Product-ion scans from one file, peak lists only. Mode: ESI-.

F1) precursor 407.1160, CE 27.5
**over 33%** 186.969 / 103.919
**8 to 33%** 407.119 / 220.146 / 148.953 / 132.958 / 130.979 / 130.943 / 71.013 / 59.012
**up to 8%** 389.165 / 353.105 / 351.050 / 350.046 / 309.210 / 278.037 / 275.094 / 269.071 / 231.101 / 221.152 / 205.123 / 190.100 / 187.971 / 174.969 / 171.102 / 162.032 / 146.937 / 137.096 / 134.036 / 106.943 / 104.927 / 102.948 / 87.008 / 75.007 / 72.992 / 70.981

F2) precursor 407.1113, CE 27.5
**over 33%** 165.055 / 96.959 / 59.012
**8 to 33%** 211.060 / 195.066 / 185.021 / 181.050 / 166.026 / 163.039 / 153.055 / 151.039 / 150.031 / 149.024 / 148.016 / 119.049 / 103.002 / 98.954 / 89.023 / 79.956 / 71.013
**up to 8%** 179.034 / 160.911 / 135.044 / 134.037 / 113.023 / 101.023 / 73.029 / 53.054

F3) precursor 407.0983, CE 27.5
**over 33%** 275.092 / 134.036
**8 to 33%** 178.026 / 177.018 / 133.028 / 112.987 / 87.007 / 59.013
**up to 8%** 407.099 / 276.096 / 231.102 / 179.031 / 162.031 / 139.039 / 137.023 / 135.040 / 120.996 / 105.033 / 103.003 / 97.065 / 84.992 / 72.992

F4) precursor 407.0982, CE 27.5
**over 33%** 275.092 / 134.036
**8 to 33%** 178.026 / 177.018 / 133.028 / 112.987 / 87.008 / 59.012
**up to 8%** 407.099 / 310.035 / 276.096 / 231.102 / 179.032 / 139.038 / 137.023 / 135.039 / 130.997 / 121.028 / 120.996 / 109.028 / 105.033 / 103.003 / 97.065 / 84.992 / 72.992

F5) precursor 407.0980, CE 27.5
**over 33%** 275.092 / 134.036 / 117.033
**8 to 33%** 178.026 / 162.031 / 135.044 / 133.028 / 112.987 / 89.038 / 87.007 / 59.012
**up to 8%** 407.099 / 276.096 / 231.102 / 179.031 / 177.018 / 163.034 / 161.024 / 149.023 / 149.008 / 145.028 / 143.049 / 137.023 / 136.047 / 130.997 / 118.037 / 103.003 / 97.065 / 78.958 / 72.992

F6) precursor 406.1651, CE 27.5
**over 33%** 406.165 / 272.089 / 254.078 / 143.045 / 128.034
**8 to 33%** 388.154 / 210.088 / 179.045 / 146.045 / 133.068 / 99.055 / 86.023 / 74.023 / 58.028
**up to 8%** 277.123 / 275.092 / 273.092 / 197.056 / 185.056 / 181.061 / 167.082 / 167.045 / 166.097 / 153.066 / 145.060 / 141.066 / 135.055 / 127.050 / 125.034 / 112.039 / 109.039 / 102.055 / 101.071 / 97.039 / 87.055 / 82.028

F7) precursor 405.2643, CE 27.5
**over 33%** 209.118
**8 to 33%** 213.149 / 195.138 / 191.107 / 181.122 / 69.033
**up to 8%** 405.265 / 214.153 / 210.121 / 183.138 / 165.128 / 163.112 / 153.091 / 111.080 / 99.008 / 93.033 / 83.049 / 71.049 / 59.012 / 57.033

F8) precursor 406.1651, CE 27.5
**over 33%** 406.165 / 272.089 / 254.078 / 179.045 / 143.045 / 128.034
**8 to 33%** 388.154 / 277.122 / 210.088 / 146.045 / 133.068 / 99.055 / 86.024 / 74.023 / 58.028
**up to 8%** 275.092 / 273.091 / 197.056 / 192.077 / 185.056 / 167.081 / 167.045 / 166.098 / 153.066 / 145.061 / 144.049 / 141.066 / 135.055 / 127.050 / 125.034 / 111.055 / 109.040 / 102.054 / 101.071 / 87.055 / 82.029

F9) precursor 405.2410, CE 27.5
**over 33%** 96.959 / 59.012
**8 to 33%** 209.117 / 173.901 / 169.221 / 152.995 / 102.063 / 90.974 / 89.023

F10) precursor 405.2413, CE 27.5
**over 33%** 277.218 / 128.034 / 102.055 / 96.959 / 59.013
**8 to 33%** 328.871 / 308.868 / 135.008 / 129.999 / 127.914 / 89.023 / 78.958 / 70.883 / 70.880 / 57.054

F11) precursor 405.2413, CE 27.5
**over 33%** 96.959 / 89.023 / 88.987 / 59.012
**8 to 33%** 321.823 / 242.237 / 191.787 / 154.131 / 153.019 / 143.060 / 138.166 / 135.952 / 101.023 / 87.938 / 78.958 / 60.963

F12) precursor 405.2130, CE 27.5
**over 33%** 96.959 / 59.013
**8 to 33%** 405.214 / 101.023 / 89.023 / 85.028 / 75.007 / 71.012
**up to 8%** 366.769 / 366.720 / 340.245 / 321.076 / 291.679 / 269.183 / 201.020 / 153.992 / 119.034 / 113.023 / 99.008 / 98.954 / 95.013 / 89.028 / 87.008 / 80.964 / 79.956 / 78.958 / 73.028 / 72.992 / 68.997 / 60.992 / 57.033

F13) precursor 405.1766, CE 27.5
**over 33%** 243.123
**8 to 33%** 183.102 / 181.123 / 139.112 / 59.012
**up to 8%** 405.175 / 285.135 / 244.127 / 225.113 / 199.133 / 163.112 / 113.023 / 101.023 / 96.959 / 89.023 / 73.028 / 71.012 / 57.033

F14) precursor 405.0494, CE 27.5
**over 33%** 96.959
**up to 8%** 405.046 / 155.107 / 98.954 / 95.951 / 87.007 / 79.956 / 59.013

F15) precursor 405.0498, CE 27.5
**over 33%** 96.959
**8 to 33%** 79.956 / 59.013
**up to 8%** 405.049 / 308.090 / 211.061 / 103.003 / 101.023 / 95.951 / 89.023 / 73.028 / 71.013

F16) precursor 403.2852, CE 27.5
**over 33%** 403.285 / 145.029
**8 to 33%** 121.029 / 119.049 / 117.033
**up to 8%** 212.264 / 163.039 / 146.032 / 133.029 / 126.880 / 123.044

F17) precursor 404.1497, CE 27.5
**over 33%** 306.077 / 272.089 / 143.045 / 128.034 / 96.959
**8 to 33%** 288.065 / 254.079 / 210.087 / 179.045 / 160.007 / 99.055 / 87.055 / 74.024 / 71.012 / 70.980 / 59.013 / 58.028
**up to 8%** 347.672 / 337.794 / 336.018 / 310.667 / 307.077 / 260.145 / 177.033 / 167.081 / 167.045 / 161.813 / 153.019 / 146.044 / 144.048 / 119.034 / 101.023 / 89.023 / 86.023 / 79.956 / 72.992

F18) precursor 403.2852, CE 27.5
**over 33%** 403.285 / 145.029 / 117.034
**8 to 33%** 163.039 / 119.049
**up to 8%** 162.032 / 146.032 / 133.028 / 123.044 / 121.029 / 118.036

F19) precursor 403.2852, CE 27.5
**over 33%** 403.285 / 145.029 / 117.034
**8 to 33%** 163.039 / 119.049
**up to 8%** 162.031 / 147.044 / 146.032 / 133.028 / 123.044 / 121.028

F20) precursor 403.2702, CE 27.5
**over 33%** 59.013
**up to 8%** 289.217 / 269.212 / 217.004 / 178.025 / 152.995 / 141.016 / 121.065 / 96.959 / 85.028 / 61.987 / 60.016

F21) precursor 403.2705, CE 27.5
**over 33%** 59.013
**8 to 33%** 92.926
**up to 8%** 377.155 / 367.183 / 341.160 / 329.233 / 255.093 / 217.003 / 141.016 / 126.098 / 119.947 / 96.959 / 92.922 / 90.027 / 87.008 / 61.987

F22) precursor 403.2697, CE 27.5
**over 33%** 329.233 / 211.133
**8 to 33%** 330.236 / 311.222 / 229.144 / 91.039 / 59.013
**up to 8%** 293.212 / 261.113 / 217.123 / 212.137 / 209.117 / 193.123 / 183.138 / 171.102 / 167.143 / 127.112 / 125.096 / 99.080 / 96.959 / 89.023 / 71.012 / 70.078 / 70.074

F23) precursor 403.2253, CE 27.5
**over 33%** 262.005 / 122.893 / 121.028 / 78.958 / 59.012
**8 to 33%** 394.274 / 265.219 / 214.785 / 144.169 / 127.859 / 122.901 / 103.919 / 87.007 / 60.024 / 54.903

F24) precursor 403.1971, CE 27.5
**over 33%** 59.012
**8 to 33%** 71.013
**up to 8%** 361.187 / 161.044 / 136.991 / 119.034 / 113.023 / 101.023 / 97.065 / 96.959 / 89.023 / 85.028 / 74.990 / 73.028 / 60.016

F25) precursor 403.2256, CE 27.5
**over 33%** 367.158 / 303.027 / 255.033 / 124.891 / 122.893 / 103.919 / 59.013
**8 to 33%** 399.147 / 289.011 / 287.023 / 277.012 / 264.003 / 262.005 / 257.048 / 255.055 / 246.809 / 215.037 / 152.995 / 108.899 / 96.959 / 78.958 / 61.987

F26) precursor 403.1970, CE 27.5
**over 33%** 59.012
**up to 8%** 361.187 / 283.110 / 241.146 / 241.108 / 197.118 / 161.044 / 137.023 / 119.034 / 113.023 / 101.023 / 96.959 / 89.023 / 87.007 / 85.028 / 73.028 / 71.012 / 60.016

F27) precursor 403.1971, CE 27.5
**over 33%** 403.197 / 161.045 / 113.023 / 101.023 / 85.028 / 71.012 / 59.012
**8 to 33%** 241.144 / 223.133 / 205.122 / 143.045 / 119.034 / 99.044 / 99.007 / 95.012 / 89.023 / 83.013 / 73.028 / 57.033
**up to 8%** 306.076 / 254.077 / 179.107 / 169.086 / 165.091 / 161.096 / 159.029 / 151.075 / 143.034 / 141.091 / 139.075 / 128.034 / 125.059 / 96.959 / 87.008 / 72.992 / 55.018

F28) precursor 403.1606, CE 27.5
**over 33%** 287.150 / 59.012
**8 to 33%** 269.140 / 227.128 / 115.002 / 96.959 / 71.013
**up to 8%** 327.098 / 309.088 / 288.153 / 269.093 / 251.128 / 241.108 / 228.132 / 227.083 / 225.150 / 209.118 / 207.138 / 204.030 / 197.118 / 175.026 / 165.127 / 133.013 / 113.023 / 101.023 / 99.044 / 98.955 / 89.023 / 87.007 / 85.028 / 79.956 / 73.028

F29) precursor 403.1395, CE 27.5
**over 33%** 59.012
**up to 8%** 403.135 / 331.184 / 329.233 / 306.074 / 269.184 / 251.072 / 223.060 / 208.038 / 193.014 / 178.026 / 151.003 / 149.024 / 145.029 / 137.024 / 134.036 / 133.029 / 113.023 / 107.013 / 101.023 / 96.959 / 95.013 / 89.023 / 85.028 / 75.007 / 73.028 / 71.012 / 65.002 / 61.987

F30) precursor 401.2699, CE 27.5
**over 33%** 401.269 / 145.029
**8 to 33%** 121.028 / 119.049 / 117.033
**up to 8%** 163.039 / 162.031 / 147.044 / 146.032 / 134.036 / 133.028 / 123.044 / 120.053 / 118.036

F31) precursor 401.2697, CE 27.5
**over 33%** 401.270 / 145.029
**8 to 33%** 121.028 / 119.049 / 117.033
**up to 8%** 313.074 / 163.039 / 162.031 / 146.032 / 134.037 / 133.028 / 123.044 / 122.032 / 120.053 / 113.024 / 89.023 / 59.012

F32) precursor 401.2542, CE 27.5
**over 33%** 59.012
**8 to 33%** 121.028
**up to 8%** 357.062 / 343.249 / 313.071 / 225.055 / 191.055 / 181.065 / 171.102 / 101.023 / 96.959 / 89.023 / 60.016

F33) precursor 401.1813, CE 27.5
**over 33%** 239.128 / 195.138
**8 to 33%** 59.012
**up to 8%** 327.217 / 281.140 / 263.129 / 240.132 / 237.149 / 221.117 / 219.139 / 203.107 / 196.142 / 177.128 / 161.045 / 130.086 / 119.034 / 113.023 / 101.023 / 96.959 / 89.023 / 85.028 / 73.028 / 71.013

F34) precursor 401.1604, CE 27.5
**over 33%** 59.012
**8 to 33%** 191.143 / 121.028
**up to 8%** 359.187 / 357.063 / 313.072 / 96.959

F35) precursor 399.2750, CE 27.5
**over 33%** 390.186 / 339.200 / 328.715 / 284.097 / 258.827 / 195.032 / 70.899 / 70.895 / 69.927 / 59.012

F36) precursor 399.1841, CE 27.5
**over 33%** 399.184 / 96.959
**up to 8%** 341.232 / 171.101 / 79.956 / 70.078 / 59.012

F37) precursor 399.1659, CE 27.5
**over 33%** 96.959 / 59.012
**up to 8%** 189.091 / 136.990 / 101.023 / 98.955 / 87.007 / 79.956 / 74.990 / 71.013

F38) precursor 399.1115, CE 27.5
**over 33%** 136.990 / 74.990
**8 to 33%** 399.112 / 120.995 / 59.012
**up to 8%** 261.113 / 217.123 / 205.106 / 137.994 / 113.023 / 101.023 / 99.007 / 96.959 / 89.023 / 87.008 / 75.993 / 73.982 / 73.028 / 72.992 / 71.012 / 60.974

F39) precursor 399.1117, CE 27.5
**over 33%** 399.112 / 311.096 / 167.053 / 87.008
**8 to 33%** 312.100 / 185.063 / 177.055 / 151.075 / 139.057 / 120.995 / 109.065 / 83.049 / 59.012
**up to 8%** 259.097 / 168.056 / 162.032 / 152.994 / 133.065 / 129.037 / 119.034 / 118.980 / 107.049 / 101.005 / 96.959 / 93.034 / 89.023 / 89.005 / 85.028 / 78.958 / 74.990 / 72.974 / 71.012 / 69.033

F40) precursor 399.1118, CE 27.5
**over 33%** 136.990 / 74.990
**8 to 33%** 399.112
**up to 8%** 261.113 / 217.123 / 153.054 / 120.995 / 113.023 / 101.023 / 99.008 / 96.959 / 87.008 / 75.993 / 73.982 / 71.012 / 70.915 / 60.974 / 59.012

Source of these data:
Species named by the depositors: Taraxacum mongolicum
Acquired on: Q Exactive
Project: Reference metabolome of Taraxacum mongolicum, several tissues, redundant spectra removed
